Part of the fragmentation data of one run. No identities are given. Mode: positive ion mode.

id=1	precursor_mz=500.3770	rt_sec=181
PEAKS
500.3759|0.32, 483.3462|0.06, 470.4109|0.09, 470.3633|0.08, 470.3419|0.11, 470.3190|0.15
470.2503|0.11, 453.3102|0.09, 433.3876|0.06, 413.3692|0.06, 413.3310|0.16, 413.2669|1.00
413.1898|0.08, 408.2856|0.06, 396.2793|0.19, 396.2573|0.05, 276.2602|0.08, 266.1708|0.07
250.1792|0.11, 195.1233|0.05, 175.1316|0.05, 149.0216|0.06

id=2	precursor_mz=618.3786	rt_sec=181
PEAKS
618.3822|0.14, 601.4889|0.01, 601.4606|0.02, 601.3209|0.01, 553.2591|1.00, 551.5025|0.01
536.3466|0.02, 500.3969|0.01, 500.3747|0.01, 483.3538|0.01, 419.1778|0.04, 413.2705|0.04
408.3645|0.01, 88.1118|0.11

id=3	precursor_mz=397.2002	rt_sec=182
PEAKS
362.3316|0.09, 362.3172|0.07, 345.3002|0.56, 327.2903|1.00, 313.2834|0.03, 313.2678|0.04
313.1559|0.06, 313.1385|0.04, 305.2519|0.03, 295.2293|0.03, 284.2969|0.11, 283.2642|0.13
271.2675|0.04, 271.2537|0.05, 265.2594|0.03, 263.1262|0.03, 253.2525|0.28, 247.2413|0.06
235.2412|0.03, 205.0842|0.03, 149.0204|0.15, 119.0854|0.08

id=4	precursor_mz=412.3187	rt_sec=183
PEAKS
412.3181|0.30, 402.3581|1.00, 397.2902|0.14, 395.2804|0.18, 395.2623|0.07, 385.3263|0.05
385.3011|0.05, 377.3377|0.08, 345.2993|0.58, 327.2919|0.70, 313.1521|0.09, 284.2953|0.12
283.2649|0.12, 275.2580|0.93, 269.2451|0.23, 265.2488|0.08, 253.2522|0.17, 174.1503|0.17
156.1378|0.07, 107.0715|0.10, 89.0606|0.07, 59.0565|0.16

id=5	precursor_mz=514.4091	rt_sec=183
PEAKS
412.4445|0.23, 412.3082|0.58, 402.3582|0.68, 397.2679|0.07, 397.2059|0.07, 395.3748|0.07
395.2928|0.12, 395.2752|0.07, 395.2537|0.06, 377.3497|0.09, 345.3039|0.25, 327.2901|0.49
301.1567|0.07, 284.2923|0.12, 283.2683|0.06, 275.2581|1.00, 269.2432|0.08, 253.2597|0.06
227.0915|0.08, 181.0864|0.08, 171.0306|0.08, 125.0246|0.07

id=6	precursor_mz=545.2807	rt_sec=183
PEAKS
545.2804|0.06, 531.4144|0.02, 531.2751|1.00, 435.1693|0.11, 412.3077|0.03, 411.1811|0.07
402.3587|0.06, 397.2061|0.09, 395.2638|0.02, 345.3042|0.02, 327.2927|0.04, 307.1160|0.05
275.2586|0.06, 263.1281|0.08, 261.1141|0.02, 243.1040|0.02, 237.1634|0.02, 235.1463|0.04
229.0026|0.03, 183.0398|0.02, 133.0636|0.06, 119.0847|0.10

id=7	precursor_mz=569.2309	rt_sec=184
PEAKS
569.2361|0.19, 552.4320|0.05, 552.3611|0.23, 545.3932|0.06, 545.3140|0.03, 545.2825|0.07
535.3448|0.25, 531.2761|1.00, 514.4178|0.04, 514.3493|0.03, 435.1715|0.14, 412.4399|0.03
412.3107|0.03, 411.1821|0.03, 402.3613|0.06, 401.2659|0.04, 397.2000|0.09, 307.1106|0.04
275.2557|0.04, 263.1266|0.07, 229.0040|0.07, 119.0849|0.05

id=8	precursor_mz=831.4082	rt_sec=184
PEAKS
831.4188|0.05, 569.4152|0.10, 569.3873|0.06, 569.2914|0.07, 569.2332|0.39, 553.2578|0.24
552.3882|0.23, 552.3551|0.07, 545.3743|0.07, 545.2927|0.06, 535.3533|0.16, 535.3307|0.11
531.3921|0.06, 531.3468|0.05, 531.2740|1.00, 514.3871|0.06, 435.1676|0.09, 411.1846|0.06
402.3795|0.05, 402.3651|0.05, 397.2027|0.09, 275.2612|0.09

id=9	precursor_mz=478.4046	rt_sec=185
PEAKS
461.2179|0.03, 419.3168|0.02, 419.2288|0.02, 381.2969|1.00, 381.2495|0.12, 381.2130|0.03
381.1889|0.03, 381.1140|0.02, 363.3181|0.03, 345.2990|0.29, 345.1839|0.09, 328.0762|0.05
327.2899|0.92, 323.2152|0.02, 303.1732|0.02, 285.1610|0.03, 271.2709|0.02, 262.9940|0.02
253.2531|0.18, 235.2489|0.03, 167.9935|0.02, 88.1119|0.27

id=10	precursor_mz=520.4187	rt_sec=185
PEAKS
503.3991|0.18, 503.3195|0.08, 478.3829|0.44, 478.3198|0.04, 478.2720|0.07, 478.2326|0.11
476.3791|0.20, 383.3094|0.07, 382.2974|0.05, 381.3647|0.04, 381.2982|0.79, 381.2357|0.05
381.2130|0.04, 345.2988|0.11, 345.1918|0.07, 328.0838|0.04, 327.2901|0.58, 309.2780|1.00
253.2506|0.15, 242.2815|0.10, 160.0690|0.05, 159.0659|0.06

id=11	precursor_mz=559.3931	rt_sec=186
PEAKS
559.3993|0.58, 520.4474|0.12, 520.4140|0.43, 520.3676|0.61, 520.2911|0.07, 520.2418|0.09
503.3870|0.23, 503.3270|0.04, 492.3614|0.03, 478.3826|0.10, 478.3525|0.09, 478.2450|0.05
476.3820|0.32, 460.2606|0.04, 383.3041|0.10, 381.2965|0.23, 345.3063|0.04, 327.2912|0.18
309.2796|1.00, 242.2875|0.10, 159.0667|0.04, 59.0623|0.26

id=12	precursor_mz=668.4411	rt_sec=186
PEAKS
651.4109|0.03, 608.5138|0.05, 559.4891|0.09, 559.4047|1.00, 559.3385|0.12, 559.3146|0.23
520.4063|0.33, 520.3635|0.13, 520.3321|0.07, 520.2618|0.05, 503.3831|0.10, 478.4035|0.04
476.3743|0.09, 412.3159|0.06, 381.2974|0.12, 345.2289|0.07, 328.2239|0.07, 327.2847|0.07
327.2166|0.09, 309.2793|0.29, 300.1519|0.03, 59.0639|0.06

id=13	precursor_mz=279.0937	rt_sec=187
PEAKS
279.0925|0.01, 205.0854|0.17, 149.0226|1.00, 121.0284|0.08, 65.0398|0.01, 57.0720|0.01

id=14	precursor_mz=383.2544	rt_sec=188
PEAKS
383.2549|0.36, 369.3237|0.01, 359.2446|0.07, 354.3199|0.03, 354.2687|0.02, 354.2439|0.01
351.3084|1.00, 341.2379|0.20, 337.3040|0.01, 337.2204|0.04, 333.2982|0.02, 323.2264|0.04
301.1393|0.05, 277.2742|0.02, 175.1325|0.01, 149.0218|0.02

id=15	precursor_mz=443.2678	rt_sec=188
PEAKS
443.2659|0.41, 426.3068|0.03, 401.2587|0.05, 401.2376|0.01, 383.3271|0.41, 383.2531|0.66
359.2481|0.20, 354.3285|0.03, 354.2471|0.04, 351.3069|1.00, 345.2302|0.08, 342.2394|0.02
341.2350|0.76, 337.3136|0.02, 337.2181|0.04, 333.3037|0.03, 327.2216|0.23, 323.2263|0.10
313.2660|0.02, 309.2115|0.07, 301.1404|0.08, 59.0614|0.02

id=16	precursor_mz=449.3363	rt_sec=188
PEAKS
449.3365|0.27, 443.3224|0.15, 443.2676|0.49, 426.3133|0.03, 401.2604|0.06, 389.2603|0.05
383.3292|0.29, 383.2554|0.61, 367.2810|0.26, 364.2537|0.02, 359.2502|0.26, 351.3087|0.60
345.2353|0.16, 341.2342|1.00, 337.2256|0.07, 327.2234|0.40, 323.2246|0.11, 309.2110|0.05
301.1395|0.05, 191.0305|0.02, 104.9923|0.04, 59.0623|0.36

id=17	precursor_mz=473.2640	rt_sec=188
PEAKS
473.2652|0.64, 449.3489|0.36, 449.3254|0.11, 449.2872|0.16, 449.2666|0.08, 449.1878|0.06
443.3258|0.11, 443.2722|0.57, 401.2673|0.11, 389.2736|0.12, 383.3262|0.45, 383.2560|0.64
367.2825|0.56, 359.2498|0.39, 355.2550|0.09, 351.3087|0.68, 345.2322|0.24, 341.2373|1.00
327.2220|0.42, 323.2239|0.13, 315.2290|0.12, 59.0616|0.45

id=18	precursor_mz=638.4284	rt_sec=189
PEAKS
638.4279|0.37, 631.5147|0.01, 631.4852|0.03, 631.4554|0.02, 631.3961|0.06, 631.3532|0.08
631.3237|0.02, 631.2948|0.02, 621.3460|0.01, 597.4639|0.01, 597.3979|0.70, 582.2496|0.03
580.3993|0.02, 580.3728|0.05, 580.3380|0.01, 524.3154|0.04, 219.1742|1.00, 203.1406|0.02
163.1077|0.01, 59.0625|0.24

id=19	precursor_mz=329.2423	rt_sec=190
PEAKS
329.2410|0.31, 327.2889|1.00, 327.1931|0.01, 327.0922|0.02, 327.0701|0.02, 301.1399|0.44
271.2601|0.04, 253.2520|0.02, 252.9966|0.01, 98.9843|0.01

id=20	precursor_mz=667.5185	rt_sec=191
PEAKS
667.5179|1.00, 665.3940|0.01, 618.3309|0.70, 607.4966|0.08, 602.3570|0.39, 384.1911|0.01
383.2446|0.03, 367.2824|0.02, 359.2456|0.02, 345.2305|0.04, 341.2356|0.09, 327.2206|0.12
323.2250|0.02, 309.2082|0.04

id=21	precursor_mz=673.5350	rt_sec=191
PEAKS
673.5331|0.47, 667.5191|1.00, 667.4228|0.01, 618.3310|0.31, 607.4979|0.07, 602.3543|0.20
389.2632|0.03, 383.2515|0.04, 367.2800|0.13, 359.2466|0.04, 345.2305|0.08, 341.2355|0.12
329.2416|0.62, 327.2194|0.18, 323.2240|0.01, 309.2095|0.02

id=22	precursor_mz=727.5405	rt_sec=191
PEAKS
727.5398|0.08, 719.5638|1.00, 673.5381|0.02, 667.5191|0.69, 607.4993|0.04, 443.2701|0.14
383.2473|0.05, 345.2294|0.02, 341.2366|0.02, 327.2218|0.05, 309.2097|0.02

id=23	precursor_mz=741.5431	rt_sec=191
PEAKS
741.5422|0.87, 727.5468|0.06, 727.5027|0.01, 727.4644|0.01, 719.5629|0.53, 685.5330|0.01
668.5050|0.02, 667.5200|1.00, 607.4964|0.04, 443.2673|0.18, 401.2604|0.01, 383.2509|0.06
359.2484|0.02, 345.2321|0.06, 341.2357|0.05, 327.2220|0.14, 309.2082|0.01

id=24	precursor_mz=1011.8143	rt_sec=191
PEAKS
1011.8140|1.00, 1008.6035|0.01, 741.5440|0.46, 727.5400|0.11, 719.5602|0.11, 667.5186|0.84
653.5035|0.02, 635.4880|0.02, 607.5003|0.01, 443.2676|0.02, 401.2578|0.01, 383.2470|0.01
345.2309|0.01, 327.2195|0.02

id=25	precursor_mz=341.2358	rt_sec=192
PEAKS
323.2328|0.06, 309.2831|0.02, 302.3168|0.06, 302.3029|0.16, 302.1468|1.00, 285.3048|0.02
281.2664|0.02, 251.0462|0.01, 247.0436|0.01, 167.0755|0.03, 123.1162|0.02, 59.0628|0.07

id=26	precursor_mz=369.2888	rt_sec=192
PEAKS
369.2888|0.81, 362.3272|0.06, 345.3011|0.43, 327.2897|1.00, 324.3260|0.03, 271.2630|0.06
253.2523|0.22, 235.2417|0.02

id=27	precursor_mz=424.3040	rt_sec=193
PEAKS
408.3157|0.08, 401.2855|0.02, 401.2585|0.02, 391.2851|0.04, 383.2487|0.17, 382.2690|0.02
369.3882|0.03, 369.2890|0.37, 364.2503|0.04, 362.3050|0.01, 361.2844|0.04, 359.2470|0.29
345.3002|0.09, 341.2365|1.00, 327.2909|0.20, 324.3203|0.02, 323.2265|0.23, 266.1740|0.02
253.2533|0.02, 250.1782|0.05, 236.1612|0.02, 149.0237|0.07

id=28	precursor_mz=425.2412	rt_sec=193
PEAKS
425.2428|0.05, 408.3121|0.03, 402.2508|0.01, 401.2617|0.03, 384.2473|0.03, 383.2817|0.02
383.2495|0.06, 369.2907|0.13, 367.2743|0.01, 364.2523|0.04, 361.2804|0.03, 360.2497|0.06
359.2467|0.33, 355.2520|0.02, 345.2985|0.02, 342.2421|0.19, 341.2378|1.00, 327.2902|0.08
324.2271|0.04, 323.2287|0.09, 250.1786|0.02, 80.9480|0.02

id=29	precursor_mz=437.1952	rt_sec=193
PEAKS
437.1949|0.65, 425.3174|0.08, 425.2508|0.09, 424.3421|0.03, 424.2970|0.03, 408.3161|0.03
384.2569|0.06, 383.2846|0.04, 383.2458|0.06, 369.2938|0.10, 365.2545|0.02, 364.2521|0.04
360.2518|0.14, 359.2484|0.29, 356.2168|0.02, 355.2542|0.03, 345.3015|0.03, 342.2392|0.52
341.2368|1.00, 327.2892|0.07, 324.2275|0.04, 323.2249|0.09

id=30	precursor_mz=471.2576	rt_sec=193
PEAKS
471.2563|1.00, 437.3336|0.06, 437.1909|0.37, 425.3306|0.01, 425.2824|0.01, 425.2323|0.02
424.2823|0.01, 413.2658|0.01, 408.3185|0.01, 384.2457|0.01, 383.2683|0.03, 369.2873|0.03
367.2814|0.01, 364.2499|0.01, 360.2513|0.03, 359.2492|0.07, 345.3062|0.01, 342.2417|0.10
341.2360|0.24, 327.2887|0.02, 324.2242|0.01, 323.2234|0.02

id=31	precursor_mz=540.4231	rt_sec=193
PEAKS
540.4265|0.27, 523.3962|0.23, 471.4034|0.01, 471.3407|0.02, 471.2569|1.00, 437.3313|0.04
437.1936|0.19, 425.2959|0.01, 383.2827|0.02, 369.2939|0.01, 360.2575|0.02, 359.2490|0.04
342.2438|0.05, 341.2361|0.11, 271.1184|0.08, 253.1045|0.11, 235.0956|0.04, 211.0966|0.03
207.0981|0.02, 191.1061|0.13, 189.0908|0.02, 165.0897|0.05

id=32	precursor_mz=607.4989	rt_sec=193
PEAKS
607.4947|0.11, 545.3823|1.00, 545.2981|0.02, 540.4272|0.08, 540.2741|0.01, 523.4021|0.07
505.3885|0.02, 471.2556|0.22, 437.1942|0.04, 359.2462|0.03, 341.2347|0.14, 329.2415|0.03
323.2232|0.02, 301.1424|0.06, 271.1158|0.03, 253.1106|0.01, 235.0956|0.01, 191.1041|0.02

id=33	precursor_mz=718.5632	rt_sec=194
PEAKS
718.5576|0.51, 607.4926|0.16, 607.3787|0.31, 545.3802|1.00, 545.3036|0.01, 545.2797|0.01
545.2313|0.01, 540.4321|0.08, 523.3995|0.06, 477.3093|0.01, 471.2535|0.16, 469.7844|0.01
437.3523|0.01, 437.1984|0.02, 437.1791|0.01, 359.2461|0.08, 341.2378|0.22, 329.2534|0.02
329.2371|0.05, 323.2294|0.03, 301.1421|0.11, 271.1190|0.02

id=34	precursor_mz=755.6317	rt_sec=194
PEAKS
755.6235|0.05, 718.5621|0.82, 718.4820|0.14, 718.3670|0.04, 607.5015|0.17, 607.4199|0.05
607.3826|0.20, 607.3198|0.03, 545.3821|1.00, 540.4222|0.11, 523.4110|0.07, 471.2515|0.18
437.2068|0.03, 437.1936|0.03, 411.2463|0.07, 359.2448|0.07, 341.2345|0.17, 329.2444|0.08
323.2253|0.02, 301.1399|0.07, 271.1224|0.03, 59.0626|0.05

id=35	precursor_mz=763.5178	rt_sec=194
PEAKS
763.5090|0.05, 755.6329|0.30, 755.5692|0.10, 755.5297|0.08, 755.4614|0.07, 755.4192|0.05
718.5633|0.91, 718.4881|0.12, 718.4164|0.09, 705.4781|0.05, 695.5068|0.05, 607.5059|0.18
607.3828|0.27, 607.3223|0.09, 545.3821|1.00, 540.4341|0.10, 523.3889|0.04, 471.2540|0.18
411.2471|0.10, 359.2464|0.04, 341.2355|0.17, 329.2455|0.12

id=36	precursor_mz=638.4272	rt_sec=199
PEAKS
638.4289|1.00, 636.3149|0.02, 621.3137|0.03, 597.4031|0.85, 597.3341|0.04, 582.2789|0.40
581.2792|0.04, 580.3774|0.08, 526.2147|0.10, 525.2143|0.02, 394.0897|0.02, 393.0881|0.03
354.1919|0.13, 353.1877|0.10, 298.1275|0.02, 297.1209|0.02, 219.1733|0.82, 165.0301|0.04
59.0626|0.16

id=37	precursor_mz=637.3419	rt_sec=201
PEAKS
637.3361|1.00, 581.2769|0.14, 525.2164|0.03, 478.3899|0.14, 393.0888|0.02, 353.1867|0.08
337.0268|0.01, 317.1165|0.01, 298.3111|0.02, 297.1263|0.01, 241.0602|0.01, 165.0309|0.02

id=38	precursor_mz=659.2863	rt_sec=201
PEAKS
637.3360|1.00, 637.2756|0.02, 581.2798|0.14, 525.2162|0.04, 478.3904|0.04, 353.1900|0.06
297.1261|0.01, 165.0296|0.01

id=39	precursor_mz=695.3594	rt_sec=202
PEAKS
693.1558|0.05, 691.4185|0.30, 659.3032|0.96, 637.3403|0.34, 580.5379|0.28, 413.2660|1.00
301.1408|0.28, 59.0627|0.48

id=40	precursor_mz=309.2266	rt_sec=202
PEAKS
251.1908|1.00, 251.1562|0.05, 251.1289|0.19, 249.1048|0.05, 233.1134|0.28, 205.1184|0.13
177.0482|0.12, 175.1257|0.20, 152.0608|0.11, 149.0650|0.48, 149.0217|0.74, 148.9872|0.04
137.1354|0.11, 137.0957|0.11, 121.0460|0.03, 121.0255|0.13, 81.0708|0.04, 59.0621|0.15
59.0487|0.23

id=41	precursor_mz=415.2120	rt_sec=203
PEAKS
403.3422|0.33, 403.2617|0.02, 403.2210|0.03, 398.3408|0.01, 386.3409|0.01, 385.3296|1.00
384.1124|0.02, 380.3534|0.02, 380.3169|0.01, 380.2736|0.02, 380.2378|0.01, 309.2895|0.02
309.2267|0.01, 251.1872|0.02, 137.0853|0.01, 135.0761|0.02, 119.0856|0.08

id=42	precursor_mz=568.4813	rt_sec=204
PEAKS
551.4553|0.09, 550.4436|0.04, 492.4077|0.14, 492.3516|0.03, 492.3257|0.05, 475.3236|0.03
475.2946|0.08, 464.3966|0.03, 464.3664|0.07, 436.3404|0.05, 425.3235|1.00, 419.3723|0.02
419.2446|0.05, 415.2715|0.07, 403.3508|0.03, 391.2794|0.03, 385.3331|0.18, 363.1707|0.07
327.1964|0.03, 251.0435|0.04, 149.0243|0.02, 133.0851|0.04

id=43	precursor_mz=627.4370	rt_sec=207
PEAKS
627.4305|0.11, 623.4305|0.04, 623.3934|0.03, 623.3452|0.05, 623.3091|0.42, 449.4069|0.02
449.3375|0.63, 449.2895|0.02, 429.3494|0.03, 429.3107|0.04, 429.2442|0.12, 429.2221|0.02
413.2662|1.00, 391.2875|0.06, 301.1432|0.07, 59.0618|0.08

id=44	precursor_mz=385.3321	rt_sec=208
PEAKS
385.3298|0.67, 368.2737|0.22, 367.3488|0.45, 367.2700|1.00, 365.3072|0.94, 365.2716|0.21
365.2069|0.18, 365.1341|0.31, 341.3061|0.31, 341.2644|0.18, 341.1000|0.24, 341.0905|0.14
302.1419|0.43, 301.1464|0.21, 285.2967|0.41, 267.2800|0.12, 233.1736|0.12, 205.1878|0.14
201.1283|0.15, 175.1461|0.16, 175.1351|0.28, 59.0604|0.19

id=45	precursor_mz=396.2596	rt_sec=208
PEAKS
385.3296|0.67, 385.2974|0.46, 385.2179|0.19, 385.1829|0.13, 384.4060|0.17, 384.3358|1.00
384.3114|0.22, 384.2826|0.29, 368.3602|0.15, 368.2754|0.21, 367.3521|0.22, 367.2689|0.68
365.3398|0.28, 365.2979|0.22, 365.2706|0.29, 365.1313|0.31, 341.2752|0.18, 341.0960|0.42
313.2173|0.16, 302.1411|0.22, 131.0722|0.15, 101.0609|0.26

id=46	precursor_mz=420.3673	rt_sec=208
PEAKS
403.3378|0.61, 396.3391|0.06, 396.3001|0.07, 396.2851|0.09, 396.2584|0.16, 385.3322|1.00
384.3819|0.08, 384.3564|0.05, 384.3302|0.29, 368.3610|0.06, 368.2767|0.07, 367.3574|0.13
367.3346|0.06, 367.2722|0.29, 365.3331|0.05, 365.3054|0.10, 365.1368|0.04, 341.2853|0.05
303.1801|0.04, 285.2161|0.05, 267.2684|0.03, 137.0812|0.04

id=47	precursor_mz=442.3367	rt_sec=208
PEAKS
442.3385|0.18, 425.3135|0.20, 420.3626|0.05, 420.3333|0.07, 407.2552|0.07, 403.3406|0.38
396.3790|0.05, 396.2635|0.13, 393.3386|0.05, 385.3318|1.00, 384.3332|0.17, 384.2904|0.04
379.3014|0.07, 367.3521|0.06, 367.2724|0.12, 365.3092|0.07, 341.2644|0.07, 324.3261|0.07
303.1551|0.05, 302.1427|0.05, 171.1410|0.05, 59.0516|0.05

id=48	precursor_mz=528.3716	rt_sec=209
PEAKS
442.3608|0.05, 442.3359|0.18, 442.3027|0.06, 425.3123|0.32, 420.3509|0.06, 420.3260|0.05
403.3482|0.42, 396.3021|0.06, 396.2547|0.09, 393.3367|0.08, 385.3317|1.00, 385.2165|0.06
385.1989|0.04, 384.3356|0.05, 384.3156|0.04, 375.3179|0.06, 367.3670|0.04, 367.2643|0.07
365.3500|0.04, 341.1224|0.04, 233.1734|0.05, 175.1335|0.08

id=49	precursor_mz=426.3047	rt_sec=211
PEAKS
426.3071|0.61, 409.3671|0.13, 409.2992|0.08, 409.2834|0.08, 409.2628|0.14, 391.3678|0.16
381.3453|0.10, 381.2989|1.00, 354.2751|0.13, 354.2615|0.09, 337.2186|0.30, 335.2644|0.19
335.1263|0.51, 327.2895|0.11, 327.0938|0.08, 327.0760|0.13, 310.2382|0.11, 233.0422|0.09
175.1305|0.13, 149.0225|0.29, 101.0612|0.14, 59.0610|0.08

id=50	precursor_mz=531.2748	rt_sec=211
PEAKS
531.2780|0.75, 514.4097|0.10, 514.3381|0.08, 514.2747|0.07, 497.3954|0.04, 479.3811|0.10
478.3894|0.73, 426.3119|0.07, 409.3856|0.06, 409.2792|0.06, 397.1995|0.12, 391.3520|0.04
381.2998|0.12, 337.2207|0.08, 335.1208|0.07, 327.2891|0.05, 263.1313|0.03, 247.1299|0.07
243.1031|0.07, 171.0291|0.05, 133.0645|0.24, 119.0857|1.00

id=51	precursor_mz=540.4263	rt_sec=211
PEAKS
540.4293|0.43, 531.3857|0.09, 531.2744|1.00, 523.4055|0.45, 514.4051|0.07, 514.2855|0.10
478.3903|0.85, 426.3053|0.07, 411.1824|0.07, 397.1969|0.14, 381.3005|0.25, 335.1253|0.08
271.1187|0.17, 253.1069|0.24, 235.1445|0.08, 235.0908|0.07, 211.1001|0.08, 207.1037|0.07
191.1072|0.23, 165.0909|0.13, 133.0638|0.14, 119.0853|0.12

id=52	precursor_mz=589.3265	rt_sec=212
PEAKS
589.3292|0.48, 579.5382|0.04, 579.3859|0.13, 579.2989|0.09, 540.4648|0.04, 540.4282|0.12
531.3633|0.03, 531.2809|0.18, 531.2557|0.06, 523.4013|0.16, 514.4014|0.03, 514.2673|0.03
497.3878|0.02, 478.3944|0.14, 381.2971|0.03, 301.1390|1.00, 271.1177|0.09, 253.1051|0.04
235.1038|0.03, 191.1088|0.07, 165.0891|0.03, 59.0628|0.33

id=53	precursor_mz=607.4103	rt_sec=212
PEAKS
607.4084|0.18, 589.4329|0.08, 589.3268|1.00, 589.2384|0.04, 579.5345|0.04, 579.5157|0.05
579.4411|0.04, 579.4053|0.08, 579.3740|0.12, 579.3083|0.05, 579.2859|0.05, 540.4304|0.22
531.3747|0.04, 531.2745|0.29, 523.4144|0.07, 523.3975|0.14, 514.4104|0.04, 478.3899|0.23
301.1411|0.75, 271.1177|0.14, 191.1064|0.05, 59.0612|0.03

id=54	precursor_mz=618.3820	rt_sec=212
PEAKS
618.3802|0.09, 607.4101|0.28, 607.3641|0.06, 589.3303|1.00, 579.5271|0.05, 579.4368|0.08
579.3676|0.10, 579.2898|0.10, 540.4667|0.04, 540.4269|0.17, 531.2792|0.23, 523.3994|0.15
514.3525|0.05, 514.2917|0.04, 478.4080|0.06, 478.3821|0.12, 397.2108|0.05, 381.2943|0.05
301.1394|0.66, 271.1142|0.09, 191.1049|0.04, 88.1135|0.10

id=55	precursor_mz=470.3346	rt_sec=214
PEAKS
470.3347|1.00, 453.3934|0.15, 453.3016|0.34, 435.3870|0.09, 425.3061|0.04, 421.3655|0.07
325.3123|0.47, 325.2630|0.13, 325.2328|0.04, 325.2163|0.04, 325.1940|0.07, 325.1672|0.07
310.3115|0.24, 308.2181|0.04, 293.1865|0.13, 291.2171|0.04, 233.1769|0.04, 226.1801|0.07
203.1277|0.08, 175.1318|0.12, 59.0624|0.06, 59.0515|0.04

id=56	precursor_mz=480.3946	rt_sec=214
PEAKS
470.4373|0.07, 470.4063|0.13, 470.3346|1.00, 470.2652|0.25, 463.4005|0.54, 463.2869|0.06
462.2447|0.07, 453.3889|0.20, 453.3082|0.41, 453.2373|0.04, 421.3480|0.05, 325.3096|0.09
325.1660|0.06, 310.3109|0.08, 257.1227|0.05, 247.1363|0.04, 239.1461|0.05, 233.1740|0.05
167.9923|0.18, 133.0851|0.06, 89.1144|0.11, 88.1123|0.33

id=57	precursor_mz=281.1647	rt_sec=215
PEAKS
207.1008|0.03, 207.0890|0.05, 206.0873|0.06, 205.0929|0.02, 205.0788|0.02, 151.0278|1.00
150.0259|0.84, 149.0226|0.62, 123.0357|0.05, 122.0312|0.04, 121.0279|0.07, 58.0729|0.01

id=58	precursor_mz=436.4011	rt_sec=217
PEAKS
436.4026|0.08, 429.4061|0.02, 429.3769|0.03, 429.3543|0.04, 429.3190|0.13, 429.2404|0.73
423.3441|1.00, 423.3033|0.04, 419.3718|0.27, 419.2453|0.03, 413.2669|0.79, 395.1458|0.02
391.2879|0.05, 363.1747|0.03, 279.1585|0.03, 223.1588|0.02, 195.1228|0.04, 167.0360|0.04
165.0914|0.04, 149.0229|0.10, 133.0834|0.02, 89.0615|0.02

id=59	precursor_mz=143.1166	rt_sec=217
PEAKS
143.1186|0.71, 102.0991|0.07, 101.1090|0.48, 84.0910|0.08, 84.0793|0.32, 60.0461|0.17
59.0630|1.00

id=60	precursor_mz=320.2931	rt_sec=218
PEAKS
320.2957|0.61, 261.2509|0.02, 261.1706|0.05, 261.1406|0.07, 261.1336|0.03, 261.1082|0.25
196.0473|0.03, 196.0177|0.05, 158.0099|0.04, 155.0643|0.04, 143.1554|1.00, 143.1210|0.09
143.1096|0.02, 123.0806|0.04

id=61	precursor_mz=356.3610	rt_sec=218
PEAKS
339.3338|0.15, 321.7629|0.03, 320.2961|0.43, 320.2351|0.07, 320.1800|0.03, 320.1623|0.06
303.2908|0.03, 261.1421|0.02, 261.1200|0.06, 249.1823|0.07, 219.0700|0.02, 199.0777|0.02
161.0946|0.02, 143.1561|0.22, 143.1193|0.04, 143.1098|0.03, 99.0840|0.02, 97.1018|0.02
81.0703|0.02, 59.0631|1.00, 57.0697|0.02, 56.0605|0.03

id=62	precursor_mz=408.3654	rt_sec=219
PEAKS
408.3636|0.03, 391.2816|0.43, 383.3308|0.40, 383.2501|0.02, 365.3483|0.02, 359.3710|0.03
359.3135|0.03, 359.2062|0.05, 343.2838|0.03, 341.3047|0.07, 339.3251|0.02, 320.2946|0.03
301.1422|0.13, 279.1579|0.08, 261.1461|0.02, 213.1868|0.04, 195.1212|0.04, 167.0325|0.17
149.0227|1.00, 113.1325|0.03, 71.0865|0.04, 57.0728|0.02

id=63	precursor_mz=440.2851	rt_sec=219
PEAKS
423.2851|0.02, 408.3696|0.04, 408.3162|0.02, 405.3513|0.02, 391.3410|0.04, 391.2867|0.37
383.3327|0.37, 383.2275|0.02, 374.2729|0.03, 359.3764|0.04, 359.1995|0.02, 357.3012|0.03
343.2886|0.04, 341.3102|0.04, 320.2972|0.03, 301.1468|0.08, 279.1626|0.11, 213.1875|0.02
195.1236|0.04, 167.0326|0.13, 149.0232|1.00, 87.0443|0.04

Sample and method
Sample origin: Mus musculus
Method: QTOF positive mode
Sex: female
Material: retinal tissue
Genotype: ABCA1/ABCG1 double knockout, RPE specific (Tyrosinase Cre)
Time: 1 year old
Project: Metabolomics Workbench ST000681 - GNPS - Retinal tissue knockout to study efflux of cholesterol (AGCA1/G1 double KO - TY and LysM cre)
MassIVE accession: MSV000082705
